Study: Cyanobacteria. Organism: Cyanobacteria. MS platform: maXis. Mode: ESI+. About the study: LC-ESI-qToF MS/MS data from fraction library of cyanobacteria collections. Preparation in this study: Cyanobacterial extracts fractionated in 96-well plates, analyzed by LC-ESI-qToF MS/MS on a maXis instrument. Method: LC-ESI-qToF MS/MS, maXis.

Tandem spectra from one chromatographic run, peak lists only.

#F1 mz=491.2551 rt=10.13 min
strong (>30%): 491.253 489.254 439.307
medium (5-30%): 409.318 360.326 489.403 361.198 489.360 193.891 233.111 288.221 288.921 429.302 218.047 320.157 228.800 242.282 420.888 200.952 431.300 453.006 448.405

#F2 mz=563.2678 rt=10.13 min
strong (>30%): 563.266 503.243
medium (5-30%): 504.251 226.951 492.233 533.265 532.242 294.932 479.240 505.255 475.236 158.968 477.254 420.225 535.274 531.238 517.229 430.920 561.424 489.225 452.217 475.200

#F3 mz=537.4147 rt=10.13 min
strong (>30%): 537.412 495.300
medium (5-30%): 535.397 523.576 520.572 267.092 135.118 496.305 135.048 535.475 221.117 285.302 442.938 143.011 195.068 297.241 505.826 534.382 203.034 493.932 519.417 535.272

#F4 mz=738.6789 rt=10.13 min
strong (>30%): 401.343 338.344 339.342 402.343
medium (5-30%): 226.955 383.326 158.969 303.295 176.121 185.136 736.470 253.202 68.095 321.322 400.365 329.272 384.334 501.373 495.568 97.104 239.228 233.108

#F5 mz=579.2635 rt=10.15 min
strong (>30%): 579.259
medium (5-30%): 503.245 535.273 577.394 576.371 226.949 577.354 502.246 378.893 420.229 418.004 504.072 380.211 442.313 504.238 576.414 558.467 576.881 362.930 577.278 405.201 507.277

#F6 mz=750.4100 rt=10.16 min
strong (>30%): 709.376 413.266 710.385 711.376 414.270
medium (5-30%): 712.383 747.849 226.947 360.320 412.341 135.118 284.304 301.138 234.205 411.346 159.081 231.187 711.223 713.393 746.835 534.240 694.377

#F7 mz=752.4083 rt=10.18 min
strong (>30%): 709.381 710.387 711.383 413.264
medium (5-30%): 712.386 414.268 301.148 415.268 693.338 749.504 749.438 158.957 409.900 321.158 581.399 695.360 414.207 575.783 189.021 358.212 295.295 412.997

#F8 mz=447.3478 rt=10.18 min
strong (>30%): 447.346
medium (5-30%): 403.350 191.105 444.455 333.803 178.991 445.336 302.141 226.962 175.037 181.835 441.336 169.118 252.870 260.115 403.318 204.048 227.958 334.316 348.195 317.232 407.317

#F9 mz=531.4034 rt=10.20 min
strong (>30%): 531.399
medium (5-30%): 226.951 522.348 174.945 264.273 529.323 259.025 491.975 277.089 465.392 229.162 354.212 219.088 379.394 193.078 346.789 461.416 178.892 117.093 272.338 357.309 195.102

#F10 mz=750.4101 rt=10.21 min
strong (>30%): 709.382 711.381 710.385
medium (5-30%): 413.268 712.376 747.492 414.266 693.354 696.357 694.360 713.378 411.351
weak (<5%): 711.183 217.084 710.284 295.172 519.314 325.162 505.198 618.358 747.638 202.094

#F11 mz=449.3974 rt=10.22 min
strong (>30%): 449.397
medium (5-30%): 447.342 381.336 191.105 226.951 242.926
weak (<5%): 446.368 239.080 446.780 382.346 411.304 407.824 447.296 169.116 447.444 273.104 286.180 431.308 354.721 288.907 404.346 158.964

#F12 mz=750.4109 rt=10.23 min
strong (>30%): 709.380 711.381 710.383
medium (5-30%): 413.267 712.381 713.380 494.559 693.349 694.352 226.951 746.854 301.133 438.214 410.392 414.269 347.160 627.974
weak (<5%): 709.669 466.548 302.147 467.546 653.322
